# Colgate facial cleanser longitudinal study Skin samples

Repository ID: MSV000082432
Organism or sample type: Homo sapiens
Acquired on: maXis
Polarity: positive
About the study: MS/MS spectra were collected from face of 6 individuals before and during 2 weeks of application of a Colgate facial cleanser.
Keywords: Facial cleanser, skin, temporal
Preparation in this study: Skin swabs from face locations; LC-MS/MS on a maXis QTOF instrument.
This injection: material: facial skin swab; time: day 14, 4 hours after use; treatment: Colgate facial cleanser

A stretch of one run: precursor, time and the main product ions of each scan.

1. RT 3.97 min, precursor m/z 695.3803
89.061 <10>
93.073 <9>
104.073 <12>
125.065 <16>
151.113 <9>
191.075 <11>
195.117 <16>
228.128 <10>
237.152 <13>
251.134 <10>
255.141 <9>
293.188 <9>
320.203 <10>
388.224 <9>
502.107 <9>
566.829 <9>
693.337 <11>
695.376 <100>

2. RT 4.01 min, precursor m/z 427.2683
160.127 <27>
211.126 <25>
234.183 <21>
252.114 <19>
267.132 <22>
285.262 <20>
301.142 <18>
329.238 <25>
339.154 <23>
340.974 <18>
364.272 <27>
369.190 <20>
375.217 <20>
389.181 <24>
424.229 <18>
425.162 <23>
425.288 <31>
427.268 <100>

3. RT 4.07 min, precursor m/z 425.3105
99.081 <17>
101.098 <14>
117.095 <100>
159.113 <15>
171.110 <14>
175.135 <48>
176.132 <19>
189.110 <17>
194.104 <15>
233.177 <19>
260.158 <17>
288.153 <15>
290.175 <22>
336.171 <14>
385.239 <15>
393.171 <17>
423.232 <21>
425.315 <77>

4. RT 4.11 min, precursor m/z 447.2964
127.082 <5>
176.073 <4>
181.151 <3>
182.153 <3>
187.102 <5>
191.073 <3>
198.155 <4>
215.133 <3>
250.124 <3>
251.127 <3>
253.212 <4>
261.121 <3>
271.175 <3>
411.280 <5>
417.198 <3>
429.240 <3>
445.272 <10>
447.293 <100>

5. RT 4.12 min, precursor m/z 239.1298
105.038 <32>
109.097 <8>
117.096 <23>
123.052 <16>
163.076 <100>
164.080 <7>
200.200 <6>
205.201 <11>
215.036 <8>
237.100 <7>
239.132 <6>

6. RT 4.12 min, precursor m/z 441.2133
99.084 <15>
125.100 <17>
135.085 <12>
168.115 <20>
169.089 <13>
175.132 <12>
215.123 <11>
231.169 <11>
233.171 <31>
239.130 <18>
285.046 <11>
291.217 <23>
339.219 <15>
367.046 <12>
421.324 <11>
426.304 <16>
439.277 <12>
441.207 <100>

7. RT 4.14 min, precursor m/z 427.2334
81.068 <9>
104.052 <7>
120.059 <8>
144.120 <6>
165.131 <10>
170.120 <8>
195.108 <10>
211.090 <8>
217.106 <6>
233.181 <14>
255.184 <8>
285.175 <6>
291.189 <7>
364.225 <6>
366.252 <7>
382.162 <7>
425.181 <8>
427.234 <100>

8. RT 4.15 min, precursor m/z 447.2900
107.089 <16>
117.056 <13>
133.085 <15>
137.103 <12>
139.079 <14>
167.040 <15>
215.136 <15>
227.128 <14>
253.182 <12>
261.099 <16>
307.151 <16>
313.227 <14>
360.203 <13>
362.084 <13>
402.248 <13>
411.239 <21>
445.280 <45>
447.287 <100>

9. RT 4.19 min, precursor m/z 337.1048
99.043 <11>
266.922 <12>
271.162 <12>
279.200 <14>
289.179 <13>
291.124 <16>
297.211 <12>
303.173 <19>
315.173 <13>
321.163 <21>
331.224 <32>
335.188 <37>
337.108 <100>

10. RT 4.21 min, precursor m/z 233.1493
151.116 <12>
163.154 <8>
173.129 <15>
215.032 <11>
233.153 <100>

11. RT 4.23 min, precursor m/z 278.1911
117.074 <78>
155.089 <100>
180.115 <86>
190.185 <42>
191.084 <34>
206.107 <44>
219.051 <63>
232.126 <50>
233.130 <100>
234.030 <34>
234.138 <49>
236.072 <37>
237.106 <46>
255.006 <37>
261.239 <48>
267.267 <30>
273.153 <63>
276.083 <46>

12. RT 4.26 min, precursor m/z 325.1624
91.054 <12>
119.085 <11>
163.079 <10>
168.024 <9>
175.145 <10>
188.152 <11>
191.143 <14>
249.917 <8>
251.204 <19>
267.258 <13>
273.190 <19>
273.229 <14>
278.159 <9>
291.089 <10>
303.092 <14>
307.017 <8>
309.122 <10>
325.164 <100>

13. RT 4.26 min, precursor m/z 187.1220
118.068 <9>
163.118 <9>
187.119 <100>

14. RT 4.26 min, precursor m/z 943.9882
107.085 <18>
131.092 <18>
137.061 <18>
165.066 <19>
193.058 <16>
211.115 <18>
220.142 <16>
231.148 <19>
239.115 <18>
239.154 <18>
274.162 <17>
315.119 <17>
317.231 <16>
318.213 <17>
321.222 <19>
353.192 <17>
533.271 <21>
943.986 <100>

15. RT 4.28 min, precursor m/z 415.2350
117.071 <11>
119.084 <9>
145.089 <11>
171.108 <13>
175.085 <13>
189.113 <22>
198.030 <15>
199.133 <9>
239.124 <10>
257.187 <12>
278.179 <10>
291.122 <9>
323.162 <10>
333.181 <10>
375.040 <12>
413.213 <20>
413.269 <24>
415.236 <100>

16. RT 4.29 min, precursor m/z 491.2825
89.060 <8>
120.081 <7>
133.082 <11>
163.108 <8>
167.110 <8>
170.130 <9>
185.053 <7>
189.111 <9>
190.071 <9>
227.130 <10>
235.164 <9>
239.126 <9>
245.141 <15>
274.237 <8>
276.186 <9>
301.172 <8>
473.254 <7>
491.281 <100>

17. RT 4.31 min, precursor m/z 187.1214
151.076 <83>
163.118 <100>
163.164 <32>
165.196 <25>
171.107 <66>

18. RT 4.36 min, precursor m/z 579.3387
89.061 <4>
117.089 <5>
133.085 <14>
173.081 <5>
177.109 <24>
229.928 <4>
232.129 <4>
243.129 <5>
278.171 <4>
306.152 <4>
421.121 <5>
464.244 <4>
481.285 <4>
513.263 <4>
525.291 <6>
561.343 <5>
577.332 <8>
579.334 <100>

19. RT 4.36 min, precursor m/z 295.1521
96.922 <30>
108.087 <54>
157.054 <63>
173.133 <76>
196.088 <46>
202.092 <47>
205.170 <79>
235.134 <80>
237.233 <62>
261.193 <74>
277.225 <57>
293.143 <39>
293.185 <98>
293.209 <100>

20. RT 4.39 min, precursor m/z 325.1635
83.048 <11>
165.089 <15>
190.129 <15>
193.115 <7>
214.184 <16>
223.203 <11>
233.059 <21>
236.113 <13>
249.153 <5>
249.192 <13>
265.244 <16>
267.121 <10>
271.209 <16>
288.242 <18>
291.193 <15>
306.170 <9>
309.218 <14>
325.166 <100>

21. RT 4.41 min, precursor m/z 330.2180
107.085 <26>
111.077 <22>
171.116 <22>
183.136 <22>
189.115 <30>
211.141 <35>
235.220 <26>
245.229 <25>
269.151 <23>
271.113 <24>
277.218 <21>
280.228 <17>
290.154 <26>
293.212 <36>
295.230 <51>
311.241 <23>
328.251 <81>
330.217 <100>

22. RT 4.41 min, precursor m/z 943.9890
113.103 <19>
157.104 <17>
187.112 <24>
209.116 <20>
234.162 <19>
243.052 <54>
255.120 <19>
275.165 <16>
315.194 <21>
345.106 <23>
359.220 <22>
378.189 <16>
396.087 <23>
461.244 <17>
477.131 <17>
493.057 <29>
493.079 <29>
943.988 <100>

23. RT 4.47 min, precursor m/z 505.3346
93.068 <8>
95.083 <7>
146.085 <9>
171.143 <7>
177.104 <7>
180.129 <7>
196.106 <7>
222.137 <7>
249.155 <23>
251.132 <8>
265.180 <6>
327.126 <7>
327.198 <8>
349.198 <8>
371.227 <9>
443.327 <7>
503.294 <17>
505.340 <100>

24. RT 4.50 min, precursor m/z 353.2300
83.052 <12>
93.073 <40>
99.048 <12>
142.946 <12>
147.105 <26>
159.122 <20>
191.115 <14>
227.156 <16>
236.130 <13>
243.208 <12>
295.149 <12>
313.198 <12>
331.192 <22>
333.213 <13>
335.227 <14>
336.226 <16>
351.211 <36>
353.227 <100>

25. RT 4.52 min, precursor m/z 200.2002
140.106 <8>
156.170 <6>
200.198 <100>

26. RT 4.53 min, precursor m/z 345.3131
146.082 <7>
159.117 <11>
188.156 <12>
191.104 <6>
215.179 <6>
226.218 <100>
227.222 <31>
228.226 <11>
232.047 <8>
240.230 <41>
241.235 <10>
270.242 <9>
279.117 <7>
284.233 <10>
293.169 <7>
309.166 <9>
326.234 <10>
340.899 <8>

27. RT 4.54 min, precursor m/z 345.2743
87.056 <3>
114.073 <4>
163.113 <4>
207.140 <4>
226.220 <100>
227.220 <11>
231.084 <3>
240.227 <6>
241.243 <4>
251.206 <4>
266.222 <5>
270.256 <6>
271.166 <3>
281.212 <3>
287.203 <8>
301.188 <4>
309.253 <4>
345.279 <73>

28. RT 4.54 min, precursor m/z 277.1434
99.992 <100>
121.096 <52>
151.061 <48>
163.110 <49>
179.104 <43>
191.085 <48>
193.138 <52>
214.126 <50>
232.165 <28>
239.201 <39>
242.181 <54>
259.155 <17>
261.180 <47>
275.156 <81>

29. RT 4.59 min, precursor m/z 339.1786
149.057 <7>
181.162 <7>
182.159 <6>
230.040 <4>
238.223 <7>
261.188 <3>
277.222 <8>
283.200 <5>
303.245 <7>
311.136 <6>
313.211 <10>
317.198 <8>
321.181 <12>
321.237 <7>
323.213 <6>
337.108 <17>
337.268 <5>
339.180 <100>

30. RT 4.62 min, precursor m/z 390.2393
127.073 <10>
168.034 <12>
187.151 <12>
193.150 <3>
199.088 <3>
240.239 <9>
253.157 <10>
269.149 <7>
310.248 <4>
319.219 <7>
322.076 <5>
331.227 <6>
344.241 <4>
353.230 <6>
371.258 <11>
390.234 <100>

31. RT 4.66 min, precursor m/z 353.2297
110.072 <5>
121.098 <12>
156.071 <11>
173.074 <10>
187.146 <8>
219.109 <8>
239.140 <7>
245.116 <6>
261.214 <5>
277.209 <6>
279.239 <10>
303.174 <11>
311.102 <8>
312.059 <6>
315.172 <8>
337.204 <19>
351.255 <11>
353.231 <100>

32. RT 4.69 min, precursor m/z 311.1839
114.134 <8>
123.077 <11>
123.118 <16>
182.154 <9>
197.186 <4>
211.177 <10>
225.151 <10>
233.227 <12>
248.171 <9>
265.172 <17>
266.934 <8>
277.214 <9>
288.114 <10>
295.226 <13>
309.124 <14>
309.203 <23>
309.270 <12>
311.184 <100>

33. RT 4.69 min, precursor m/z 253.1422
93.071 <9>
111.083 <8>
153.896 <3>
169.138 <7>
171.143 <8>
188.141 <7>
199.168 <8>
209.155 <11>
219.204 <6>
235.209 <8>
237.221 <6>
253.145 <100>

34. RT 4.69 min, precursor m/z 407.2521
115.033 <12>
139.050 <12>
143.107 <9>
161.073 <9>
175.080 <9>
193.082 <11>
207.041 <8>
245.079 <8>
252.210 <10>
259.148 <7>
269.215 <8>
355.145 <8>
365.055 <9>
365.177 <8>
397.243 <9>
404.730 <9>
405.245 <10>
407.258 <100>

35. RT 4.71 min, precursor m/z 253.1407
95.084 <10>
143.105 <8>
175.147 <11>
195.165 <13>
207.097 <9>
208.205 <10>
235.212 <14>
243.097 <4>
253.145 <100>

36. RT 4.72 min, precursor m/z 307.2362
95.093 <91>
105.070 <85>
107.087 <57>
133.099 <59>
170.112 <84>
189.165 <38>
205.126 <66>
229.196 <100>
234.179 <63>
241.039 <70>
243.169 <48>
245.897 <37>
247.199 <60>
251.225 <85>
263.134 <72>
264.228 <74>
289.289 <55>
305.215 <77>

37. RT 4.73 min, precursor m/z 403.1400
111.083 <14>
140.140 <10>
161.133 <17>
186.048 <11>
195.158 <12>
245.160 <12>
254.263 <11>
284.083 <13>
284.226 <13>
295.223 <11>
327.091 <17>
345.099 <20>
345.179 <13>
349.185 <12>
355.089 <11>
373.098 <56>
401.231 <15>
403.146 <100>

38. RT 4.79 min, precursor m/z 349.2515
87.040 <32>
101.063 <53>
109.103 <35>
123.118 <26>
137.057 <37>
150.141 <27>
151.097 <32>
175.146 <27>
187.112 <26>
219.157 <25>
242.079 <34>
289.216 <86>
306.236 <50>
329.207 <33>
333.232 <30>
334.246 <31>
347.237 <44>
349.246 <100>

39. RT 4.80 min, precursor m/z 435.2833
123.042 <15>
171.103 <19>
181.106 <14>
185.048 <12>
189.111 <11>
201.098 <9>
215.145 <11>
270.180 <16>
284.185 <9>
340.197 <10>
345.218 <10>
355.266 <16>
371.181 <9>
373.264 <18>
377.885 <10>
433.262 <12>
433.304 <15>
435.287 <100>

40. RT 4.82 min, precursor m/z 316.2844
101.024 <3>
107.085 <5>
111.126 <4>
149.062 <6>
169.050 <4>
214.213 <3>
246.231 <4>
248.243 <5>
250.253 <7>
262.258 <4>
271.207 <3>
278.249 <4>
280.267 <100>
281.269 <19>
297.207 <3>
298.275 <41>
299.287 <5>
316.287 <61>

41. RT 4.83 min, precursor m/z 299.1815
109.103 <30>
147.088 <28>
161.138 <35>
168.092 <16>
207.215 <16>
237.183 <23>
240.238 <13>
252.273 <32>
257.255 <20>
258.173 <13>
259.261 <20>
263.168 <28>
271.249 <13>
275.254 <21>
279.255 <20>
280.260 <99>
281.176 <15>
299.186 <100>

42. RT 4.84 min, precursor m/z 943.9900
216.099 <16>
220.059 <9>
253.145 <9>
287.100 <10>
297.123 <10>
313.226 <11>
316.288 <13>
357.219 <9>
368.212 <10>
410.212 <8>
439.131 <14>
447.319 <13>
501.170 <10>
541.108 <9>
563.328 <7>
567.193 <9>
673.432 <8>
943.988 <100>

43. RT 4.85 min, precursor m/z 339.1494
159.068 <13>
171.137 <80>
172.125 <14>
180.986 <55>
182.977 <15>
189.044 <18>
191.139 <12>
198.989 <24>
259.088 <15>
277.220 <18>
294.350 <36>
296.246 <14>
297.153 <15>
321.223 <28>
322.235 <13>
337.110 <100>
337.241 <40>
339.153 <16>

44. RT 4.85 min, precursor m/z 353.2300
159.119 <21>
189.054 <18>
215.060 <12>
249.078 <21>
263.198 <16>
268.124 <14>
294.178 <10>
295.231 <33>
297.159 <10>
305.127 <22>
315.137 <14>
320.117 <15>
335.177 <23>
337.184 <26>
337.229 <10>
351.212 <20>
351.262 <8>
353.231 <100>

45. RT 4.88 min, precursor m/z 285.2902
119.086 <12>
125.099 <11>
129.055 <11>
182.058 <19>
226.213 <5>
239.173 <4>
240.238 <93>
241.228 <7>
243.173 <4>
243.237 <16>
247.239 <11>
249.188 <14>
261.238 <9>
268.196 <18>
275.110 <9>
283.292 <10>
285.294 <100>

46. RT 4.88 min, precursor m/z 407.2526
93.073 <6>
111.047 <7>
121.045 <15>
149.058 <9>
163.109 <8>
177.164 <6>
194.976 <7>
223.133 <7>
253.209 <5>
318.287 <5>
331.268 <5>
364.277 <6>
367.170 <5>
389.237 <25>
390.244 <12>
391.268 <6>
405.216 <8>
407.254 <100>

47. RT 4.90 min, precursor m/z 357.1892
151.112 <3>
226.213 <2>
254.246 <16>
254.985 <2>
255.253 <5>
293.028 <2>
295.227 <2>
315.017 <3>
315.074 <1>
319.240 <2>
323.128 <1>
333.215 <2>
339.286 <2>
341.237 <2>
353.106 <1>
355.199 <3>
355.251 <1>
357.190 <100>

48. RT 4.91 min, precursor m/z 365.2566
133.089 <3>
141.089 <5>
147.114 <5>
163.069 <3>
171.138 <100>
172.142 <16>
239.142 <4>
249.058 <6>
249.103 <3>
251.044 <3>
253.215 <4>
264.230 <11>
290.127 <3>
317.165 <4>
324.158 <4>
347.273 <4>
348.248 <3>

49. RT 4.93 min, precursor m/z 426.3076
95.088 <5>
133.089 <6>
134.087 <4>
171.139 <100>
172.140 <17>
204.094 <4>
209.059 <3>
241.142 <5>
251.098 <5>
253.204 <5>
283.186 <3>
325.029 <5>
379.158 <5>
389.248 <4>
389.281 <4>
391.239 <5>
409.275 <35>
410.287 <5>

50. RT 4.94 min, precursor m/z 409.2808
133.088 <12>
171.139 <100>
172.142 <11>
339.222 <3>
371.215 <3>
407.252 <4>
407.277 <3>
409.283 <10>

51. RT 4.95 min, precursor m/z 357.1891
119.085 <10>
132.107 <11>
156.973 <10>
159.075 <14>
163.081 <18>
166.063 <9>
189.122 <10>
199.148 <9>
203.029 <12>
232.909 <19>
254.248 <100>
255.254 <20>
277.235 <13>
288.898 <10>
322.282 <14>
355.209 <11>
355.281 <25>
357.193 <58>

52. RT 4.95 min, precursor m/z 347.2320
149.064 <15>
178.091 <22>
211.110 <36>
250.996 <28>
265.142 <23>
269.240 <29>
279.233 <28>
287.197 <100>
288.227 <14>
293.192 <23>
294.177 <21>
302.024 <29>
303.181 <27>
327.187 <35>
328.317 <21>
329.016 <34>
329.169 <23>
345.218 <46>

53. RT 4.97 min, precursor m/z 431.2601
111.082 <6>
133.068 <7>
152.115 <7>
176.060 <6>
177.166 <7>
190.133 <8>
254.138 <7>
254.243 <7>
263.007 <8>
265.140 <6>
281.136 <10>
306.168 <9>
341.165 <6>
371.263 <22>
372.261 <14>
412.262 <7>
429.270 <14>
431.265 <100>

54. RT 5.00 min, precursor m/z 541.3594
133.088 <7>
171.139 <100>
172.141 <11>
177.114 <8>
303.218 <3>
541.362 <13>

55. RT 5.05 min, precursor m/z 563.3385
86.098 <17>
121.105 <17>
172.059 <12>
179.138 <13>
218.092 <14>
276.147 <12>
277.139 <14>
279.124 <21>
336.166 <15>
387.271 <15>
437.231 <12>
445.252 <16>
447.285 <12>
520.368 <13>
523.045 <15>
560.315 <22>
561.359 <37>
563.345 <100>

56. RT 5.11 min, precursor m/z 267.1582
96.085 <37>
110.079 <31>
121.103 <23>
135.120 <29>
138.104 <21>
199.148 <19>
207.096 <36>
210.091 <31>
248.191 <33>
265.118 <35>
267.155 <100>

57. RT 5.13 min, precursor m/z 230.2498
100.078 <10>
121.098 <5>
175.143 <9>
206.035 <6>
207.059 <6>
211.209 <8>
212.115 <9>
230.252 <100>

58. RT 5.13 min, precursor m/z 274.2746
85.061 <8>
95.088 <5>
180.175 <7>
182.120 <17>
226.256 <13>
227.198 <8>
227.250 <4>
238.261 <23>
255.204 <8>
255.717 <5>
256.269 <57>
256.838 <8>
257.250 <7>
257.277 <22>
258.267 <14>
272.020 <4>
272.258 <8>
274.277 <100>

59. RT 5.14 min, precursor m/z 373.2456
127.112 <12>
156.103 <10>
179.076 <11>
231.044 <10>
233.194 <10>
240.232 <16>
254.248 <100>
255.205 <11>
255.254 <28>
257.129 <10>
268.261 <26>
296.244 <10>
313.217 <84>
340.265 <12>
355.172 <12>
355.265 <16>
371.250 <14>
373.250 <31>

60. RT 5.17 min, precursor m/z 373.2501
109.105 <19>
129.050 <16>
133.088 <15>
171.105 <20>
240.230 <20>
254.249 <22>
255.249 <18>
268.266 <26>
277.209 <19>
303.085 <17>
311.255 <15>
313.212 <39>
327.182 <16>
331.182 <22>
357.339 <15>
371.219 <14>
371.338 <29>
373.253 <100>

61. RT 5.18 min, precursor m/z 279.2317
134.053 <6>
135.117 <50>
191.148 <31>
201.157 <7>
219.176 <19>
239.154 <48>
243.215 <20>
251.252 <29>
259.208 <34>
261.239 <32>
262.219 <24>
277.102 <35>
277.290 <37>
279.228 <100>

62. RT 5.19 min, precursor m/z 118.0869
117.995 <15>
118.044 <13>
118.087 <100>
118.125 <22>

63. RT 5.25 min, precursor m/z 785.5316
268.265 <100>
269.268 <16>
371.328 <70>
372.332 <12>
373.336 <4>

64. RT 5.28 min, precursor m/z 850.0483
245.939 <4>
248.917 <3>
299.931 <4>
391.940 <3>
431.947 <5>
451.951 <6>
523.959 <6>
543.956 <9>
563.960 <4>
655.970 <5>
675.974 <16>
807.999 <100>
808.995 <15>
850.052 <34>

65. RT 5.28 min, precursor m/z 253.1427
91.052 <14>
98.107 <10>
171.090 <13>
179.178 <13>
193.194 <8>
196.109 <10>
207.137 <9>
219.207 <12>
235.134 <5>
253.145 <100>

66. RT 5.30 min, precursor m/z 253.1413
123.124 <100>
137.130 <71>
169.118 <14>
198.204 <64>
219.207 <52>
235.132 <46>
237.189 <71>
237.217 <55>

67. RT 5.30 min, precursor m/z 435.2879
109.070 <67>
177.116 <32>
213.119 <31>
271.161 <39>
279.212 <49>
281.247 <49>
324.119 <46>
341.132 <51>
357.259 <46>
357.846 <40>
359.216 <33>
363.291 <51>
364.145 <54>
376.164 <33>
377.276 <35>
417.262 <100>
418.269 <36>
433.342 <40>

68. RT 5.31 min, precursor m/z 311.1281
123.117 <11>
125.099 <14>
141.126 <12>
163.145 <10>
185.152 <9>
201.109 <9>
208.214 <12>
211.145 <14>
263.757 <8>
274.194 <16>
291.196 <8>
292.263 <11>
293.219 <11>
294.103 <8>
309.193 <13>
311.124 <100>

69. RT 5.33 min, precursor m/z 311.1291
133.104 <15>
142.945 <12>
144.931 <5>
156.077 <14>
167.107 <21>
194.092 <16>
205.090 <17>
210.131 <7>
211.139 <14>
235.139 <13>
247.151 <21>
267.188 <13>
273.222 <19>
275.189 <9>
277.189 <14>
292.201 <31>
295.130 <13>
311.128 <100>

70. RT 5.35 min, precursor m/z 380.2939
139.151 <22>
156.076 <46>
173.121 <14>
176.103 <21>
195.140 <5>
223.092 <29>
245.159 <17>
254.082 <7>
285.188 <19>
300.160 <14>
340.163 <19>
345.240 <24>
377.264 <10>
378.270 <14>
380.291 <100>

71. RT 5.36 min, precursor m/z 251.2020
109.105 <12>
119.079 <17>
135.118 <16>
149.130 <20>
181.124 <4>
203.179 <19>
206.207 <16>
215.177 <13>
233.224 <28>
251.204 <100>

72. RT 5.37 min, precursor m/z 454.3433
83.053 <39>
156.075 <34>
159.095 <30>
189.114 <26>
207.129 <28>
212.091 <30>
236.091 <20>
249.151 <28>
281.143 <29>
283.208 <22>
334.198 <28>
344.157 <26>
397.283 <56>
437.306 <22>
438.294 <37>
452.268 <26>
452.309 <20>
454.338 <100>

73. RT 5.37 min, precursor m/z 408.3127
93.074 <65>
98.096 <45>
130.006 <64>
146.098 <63>
156.147 <33>
177.119 <62>
193.115 <27>
212.165 <37>
234.223 <41>
236.923 <25>
237.221 <72>
304.225 <35>
348.298 <68>
364.205 <83>
371.225 <54>
389.317 <50>
391.348 <35>
406.308 <100>

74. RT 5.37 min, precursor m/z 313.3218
115.040 <3>
149.065 <3>
161.133 <3>
167.112 <3>
177.106 <3>
193.135 <3>
194.202 <3>
213.148 <3>
239.099 <3>
253.222 <4>
255.176 <3>
268.266 <57>
269.276 <7>
270.277 <3>
293.239 <3>
311.133 <3>
311.219 <4>
313.324 <100>
